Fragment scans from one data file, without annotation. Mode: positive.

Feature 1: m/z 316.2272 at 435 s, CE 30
Big peaks (50-100%) at m/z 316.2255.
Small peaks (0-10%) at m/z 96.8649; 102.8773; 141.1087; 144.8234; 149.0606; 154.9498; 201.2304; 215.8898; 262.0106; 264.1904; 281.0988; 304.3484; 306.7289; 311.7693.

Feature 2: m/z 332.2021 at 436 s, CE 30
Big peaks (50-100%) at m/z 61.0794; 96.8644; 119.0860; 149.0607.
Mid-size peaks (10-50%) at m/z 50.0515; 51.0066; 82.9455; 167.9721; 257.1874.

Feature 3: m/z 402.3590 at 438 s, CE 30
Big peaks (50-100%) at m/z 283.2636.
Small peaks (0-10%) at m/z 402.3585.

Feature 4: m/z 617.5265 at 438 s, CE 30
Big peaks (50-100%) at m/z 320.2567.

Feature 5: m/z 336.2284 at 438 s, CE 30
Big peaks (50-100%) at m/z 60.8875; 248.1619.
Mid-size peaks (10-50%) at m/z 81.0194; 96.8646; 121.1313; 125.0913; 142.8846; 200.9786; 225.2042; 319.3844; 336.2320.

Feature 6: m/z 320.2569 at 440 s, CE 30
Big peaks (50-100%) at m/z 320.2567.
Small peaks (0-10%) at m/z 73.0248; 96.8664; 187.9744.

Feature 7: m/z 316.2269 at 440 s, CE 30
Big peaks (50-100%) at m/z 316.2255.
Small peaks (0-10%) at m/z 61.0503; 79.0556; 96.8613; 96.8678; 126.0511; 164.9334; 307.2346; 309.1552.

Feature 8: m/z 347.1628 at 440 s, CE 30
Big peaks (50-100%) at m/z 347.1623.
Mid-size peaks (10-50%) at m/z 59.9996; 80.9486; 96.8650.
Small peaks (0-10%) at m/z 53.0375; 55.0579; 74.9062; 77.9826; 79.9550; 98.1280; 98.1361; 114.9679; 115.9021; 130.0277; 131.1472; 168.9942; 191.9942; 241.0776; 282.2077; 286.7083; 298.7395; 320.0043.

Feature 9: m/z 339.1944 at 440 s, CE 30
Big peaks (50-100%) at m/z 339.1913.
Mid-size peaks (10-50%) at m/z 62.9826; 169.8041; 256.2309; 269.1131; 321.1801.
Small peaks (0-10%) at m/z 166.2029; 199.2502; 227.1553.

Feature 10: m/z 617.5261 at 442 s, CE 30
Big peaks (50-100%) at m/z 320.2568.

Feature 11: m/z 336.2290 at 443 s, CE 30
Big peaks (50-100%) at m/z 248.1627.
Mid-size peaks (10-50%) at m/z 81.0194; 94.0271; 234.1465; 262.1782.
Small peaks (0-10%) at m/z 60.0537; 96.8650; 108.0423; 122.0581; 136.0736; 150.0895; 164.1051; 193.1441; 276.1942; 290.2100; 318.2407.

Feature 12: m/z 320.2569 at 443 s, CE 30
Big peaks (50-100%) at m/z 320.2568.
Small peaks (0-10%) at m/z 66.0742; 96.8617; 96.8671; 110.0388; 130.8803.

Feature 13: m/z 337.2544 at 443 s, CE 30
Big peaks (50-100%) at m/z 249.1662.
Mid-size peaks (10-50%) at m/z 81.0194; 94.0271; 248.1624; 263.1822; 277.1968; 291.2133.
Small peaks (0-10%) at m/z 61.0932; 96.8650; 129.0061; 292.3512; 307.7054; 337.2553.

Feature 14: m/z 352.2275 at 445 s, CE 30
Big peaks (50-100%) at m/z 56.3217; 58.7305; 72.9060; 140.5617; 159.3564; 204.5563; 291.4563; 309.1592.

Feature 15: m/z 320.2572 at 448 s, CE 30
Big peaks (50-100%) at m/z 320.2567.
Small peaks (0-10%) at m/z 61.0258; 61.0851; 64.9873; 80.9488; 149.8186; 184.8892; 187.2178; 201.1125; 227.1981; 261.0298; 304.0018.

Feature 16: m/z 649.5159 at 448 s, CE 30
Big peaks (50-100%) at m/z 220.1314.
Small peaks (0-10%) at m/z 150.0891; 208.1308; 318.2407; 336.2509.

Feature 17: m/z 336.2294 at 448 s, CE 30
Big peaks (50-100%) at m/z 220.1314.
Mid-size peaks (10-50%) at m/z 234.1471.
Small peaks (0-10%) at m/z 81.0194; 94.0271.

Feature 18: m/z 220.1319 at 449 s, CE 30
Big peaks (50-100%) at m/z 220.1314.
Small peaks (0-10%) at m/z 56.9218; 60.0137; 70.9473; 88.9779; 96.8653; 118.9793.

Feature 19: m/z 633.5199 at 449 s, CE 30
Big peaks (50-100%) at m/z 220.1314.
Mid-size peaks (10-50%) at m/z 320.2564.
Small peaks (0-10%) at m/z 147.9386; 286.7487; 318.2407; 336.2517; 342.2965.

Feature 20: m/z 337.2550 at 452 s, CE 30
Big peaks (50-100%) at m/z 81.0194; 249.1660.
Mid-size peaks (10-50%) at m/z 94.0272; 248.1628; 263.1817; 277.1968.
Small peaks (0-10%) at m/z 63.9237; 82.0227; 95.0302; 108.0430; 108.1404; 137.0773; 150.0901; 151.0928; 165.1445; 193.1433; 194.1473; 234.1455; 235.1498; 262.1794; 295.2746; 319.2445.

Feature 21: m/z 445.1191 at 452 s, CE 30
Big peaks (50-100%) at m/z 60.0650; 96.8647.
Mid-size peaks (10-50%) at m/z 66.0098; 69.9524; 81.1146; 123.0068; 291.3534; 370.4200; 408.0666.

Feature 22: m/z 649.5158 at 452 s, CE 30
Big peaks (50-100%) at m/z 220.1314.
Mid-size peaks (10-50%) at m/z 81.0194; 94.0272; 165.1129; 180.1000; 318.2413; 336.2528.
Small peaks (0-10%) at m/z 150.0898; 151.0971; 164.1048; 166.0836; 194.1162.

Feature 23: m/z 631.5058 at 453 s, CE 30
Big peaks (50-100%) at m/z 318.2411.
Small peaks (0-10%) at m/z 220.1313.

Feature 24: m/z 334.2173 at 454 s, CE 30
Big peaks (50-100%) at m/z 96.8662; 215.1289.
Mid-size peaks (10-50%) at m/z 73.9539; 126.9739; 127.0502; 143.9928; 145.9973; 148.8815; 159.8656; 162.8439; 166.1233; 167.8035; 205.9710; 247.2893; 255.7722; 321.1254.

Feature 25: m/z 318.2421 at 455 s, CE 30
Big peaks (50-100%) at m/z 318.2411.

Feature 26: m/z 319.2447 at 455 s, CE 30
Big peaks (50-100%) at m/z 319.2446.
Small peaks (0-10%) at m/z 96.8671.

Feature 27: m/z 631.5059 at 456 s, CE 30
Big peaks (50-100%) at m/z 318.2411.
Mid-size peaks (10-50%) at m/z 206.1158.

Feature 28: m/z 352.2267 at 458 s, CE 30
Big peaks (50-100%) at m/z 222.0894.
Mid-size peaks (10-50%) at m/z 55.9120; 86.0133; 89.0607; 96.8643; 96.9936; 136.9379; 155.0689; 163.1048; 169.0537; 177.9919; 198.0495; 202.1510; 222.1093; 236.1078; 270.1540; 281.9053; 299.2431; 345.0376; 346.2168.

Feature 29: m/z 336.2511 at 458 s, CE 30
Big peaks (50-100%) at m/z 206.1158.
Small peaks (0-10%) at m/z 94.0271.

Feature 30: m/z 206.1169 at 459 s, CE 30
Big peaks (50-100%) at m/z 206.1159.
Small peaks (0-10%) at m/z 70.9611; 96.8643; 165.1140; 189.1131.

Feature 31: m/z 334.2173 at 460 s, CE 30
Big peaks (50-100%) at m/z 59.9862; 96.8649; 215.1288.
Mid-size peaks (10-50%) at m/z 54.0695; 61.0255; 67.0282; 70.8850; 73.0876; 110.8914; 125.8818; 133.8301; 165.1042; 178.8542; 206.7872; 211.2595; 247.7298; 249.7557; 290.0387; 308.6810; 313.6864; 323.6770; 331.0237.

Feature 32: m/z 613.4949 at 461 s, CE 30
Big peaks (50-100%) at m/z 318.2411.

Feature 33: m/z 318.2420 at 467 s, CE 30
Big peaks (50-100%) at m/z 318.2410.
Small peaks (0-10%) at m/z 318.3176.

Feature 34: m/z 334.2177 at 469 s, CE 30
Big peaks (50-100%) at m/z 215.1285.
Mid-size peaks (10-50%) at m/z 77.9250; 77.9631; 96.8641; 120.9984; 132.8531; 154.0464; 164.8196; 191.2144; 194.1392; 217.9404; 245.9223; 302.8894; 322.2260; 334.2211.

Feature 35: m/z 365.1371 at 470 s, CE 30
Big peaks (50-100%) at m/z 365.1376.
Mid-size peaks (10-50%) at m/z 185.0426; 202.8581; 203.0531.
Small peaks (0-10%) at m/z 72.0684; 96.8633; 111.9312; 126.8282.

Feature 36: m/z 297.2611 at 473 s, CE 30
Big peaks (50-100%) at m/z 57.0709; 67.0552; 71.0866; 80.9486; 81.0708; 95.0864; 121.1018; 128.1158; 135.1171; 141.1277; 234.2306; 280.2362.
Mid-size peaks (10-50%) at m/z 90.9774; 96.0894; 122.1049; 127.1124; 136.1208; 142.1308; 150.1361; 252.2407; 262.2264; 279.2342.

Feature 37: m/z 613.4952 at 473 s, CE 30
Big peaks (50-100%) at m/z 318.2411.

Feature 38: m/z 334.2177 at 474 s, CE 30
Big peaks (50-100%) at m/z 51.9861; 76.0673; 90.9776; 96.8643; 106.8552; 153.9829; 184.9364; 193.8553; 200.1521; 215.1279.
Mid-size peaks (10-50%) at m/z 125.8888; 262.0252.

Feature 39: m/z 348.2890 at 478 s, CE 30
Big peaks (50-100%) at m/z 348.2880.
Small peaks (0-10%) at m/z 57.9515; 62.9963; 64.9783; 95.9296; 100.0166; 140.9792.

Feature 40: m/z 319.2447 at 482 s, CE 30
Big peaks (50-100%) at m/z 319.2445.
Small peaks (0-10%) at m/z 50.9986; 54.9682; 96.8661.

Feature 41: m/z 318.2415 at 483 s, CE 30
Big peaks (50-100%) at m/z 318.2411.
Small peaks (0-10%) at m/z 96.8662.

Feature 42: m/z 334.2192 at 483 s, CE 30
Big peaks (50-100%) at m/z 96.8647; 147.8829; 195.9811; 215.1275; 272.8988; 297.0757.

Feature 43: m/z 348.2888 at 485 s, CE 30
Big peaks (50-100%) at m/z 348.2881.
Small peaks (0-10%) at m/z 54.6827; 60.1611; 60.1638; 84.2415; 85.2150; 96.8651; 118.8197.

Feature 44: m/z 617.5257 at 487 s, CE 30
Big peaks (50-100%) at m/z 320.2568.

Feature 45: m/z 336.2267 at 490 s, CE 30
Big peaks (50-100%) at m/z 60.0218; 94.0271; 96.8627; 178.0845; 206.1160; 208.1305; 220.1313.
Mid-size peaks (10-50%) at m/z 60.8943; 73.8804; 74.9742; 86.1050; 93.1266; 96.8681; 98.9885; 164.0695; 200.8634; 236.7603; 242.2021; 292.2244; 314.9344; 332.0586; 336.2243.

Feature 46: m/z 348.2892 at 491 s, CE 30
Big peaks (50-100%) at m/z 348.2883.
Small peaks (0-10%) at m/z 80.9244; 80.9486; 93.9903; 112.0668.

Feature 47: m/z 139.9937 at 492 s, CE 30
Big peaks (50-100%) at m/z 116.9726.
Mid-size peaks (10-50%) at m/z 74.0972.
Small peaks (0-10%) at m/z 57.9356; 93.0181; 96.8645.

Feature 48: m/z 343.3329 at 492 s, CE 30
Big peaks (50-100%) at m/z 60.0697; 60.0727; 67.0552; 69.0710; 81.0708; 83.0865; 95.0862; 96.8643; 97.1019; 105.0343; 109.1020; 121.1014; 163.0761; 240.2328; 245.2272; 263.2379.
Mid-size peaks (10-50%) at m/z 111.1179; 133.1019; 137.1328; 139.1122; 147.1163; 163.1494.

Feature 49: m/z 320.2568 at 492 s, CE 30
Big peaks (50-100%) at m/z 320.2568.

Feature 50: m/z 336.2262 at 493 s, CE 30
Big peaks (50-100%) at m/z 59.8920; 61.0797; 96.8663; 200.8637; 206.1161.
Mid-size peaks (10-50%) at m/z 58.9770; 59.9810; 65.9678; 68.9170; 81.8976; 88.0672; 114.9250; 131.1158; 159.1505; 175.8819; 208.1306; 213.1124.

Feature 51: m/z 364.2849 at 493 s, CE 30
Big peaks (50-100%) at m/z 248.1628.
Mid-size peaks (10-50%) at m/z 81.0194; 94.0271.
Small peaks (0-10%) at m/z 96.8644; 105.0708; 108.0427; 136.0736; 150.0894; 164.1051; 178.1210; 193.1448; 222.1465; 234.1466; 248.1367; 248.1902; 262.1787; 276.1936; 346.2722.

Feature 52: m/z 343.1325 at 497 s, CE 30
Big peaks (50-100%) at m/z 343.1316.
Mid-size peaks (10-50%) at m/z 96.8634; 105.0342; 240.2323.
Small peaks (0-10%) at m/z 80.9483; 125.1330; 127.8744; 145.0386; 145.9069; 158.1747; 163.0757; 179.8065; 239.8743; 266.7408; 319.1439.

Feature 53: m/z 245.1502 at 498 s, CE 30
Big peaks (50-100%) at m/z 184.8901; 245.1491.
Mid-size peaks (10-50%) at m/z 55.0298; 62.0567; 91.0550; 96.8641; 214.9687.

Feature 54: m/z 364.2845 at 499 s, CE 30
Big peaks (50-100%) at m/z 234.1470.
Mid-size peaks (10-50%) at m/z 81.0194.
Small peaks (0-10%) at m/z 61.0315; 94.0269; 136.0739; 248.1620.

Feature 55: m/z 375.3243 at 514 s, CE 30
Big peaks (50-100%) at m/z 52.3523; 67.4393; 67.8253; 70.3427; 85.9376; 90.9772; 96.6206; 109.2489; 146.7192; 298.0798.

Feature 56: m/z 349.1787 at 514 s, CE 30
Big peaks (50-100%) at m/z 349.1781.
Mid-size peaks (10-50%) at m/z 54.9308; 57.0711; 60.9603; 63.0932; 71.0863; 89.0606; 96.8654; 105.1200; 105.9982; 107.8868; 163.0102; 163.0471; 193.0757; 257.7110; 263.9323; 312.1646; 317.6568; 317.9569.
Small peaks (0-10%) at m/z 215.1721; 268.0606; 320.9459.

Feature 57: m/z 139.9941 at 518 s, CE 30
Big peaks (50-100%) at m/z 116.9725.
Mid-size peaks (10-50%) at m/z 74.0974; 96.8657; 103.0634.

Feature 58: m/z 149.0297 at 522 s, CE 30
Big peaks (50-100%) at m/z 121.0288.
Mid-size peaks (10-50%) at m/z 73.9217.

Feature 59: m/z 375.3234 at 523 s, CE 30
Big peaks (50-100%) at m/z 60.3982; 61.3309; 61.5924; 69.2074; 75.5321; 90.9775; 148.1870; 182.3199.

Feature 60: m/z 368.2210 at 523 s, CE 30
Big peaks (50-100%) at m/z 96.9933.
Mid-size peaks (10-50%) at m/z 69.1005; 73.9545; 96.8618; 96.8678; 108.9164; 121.0464; 166.0635; 166.9151; 184.8888; 247.9010; 270.1990.
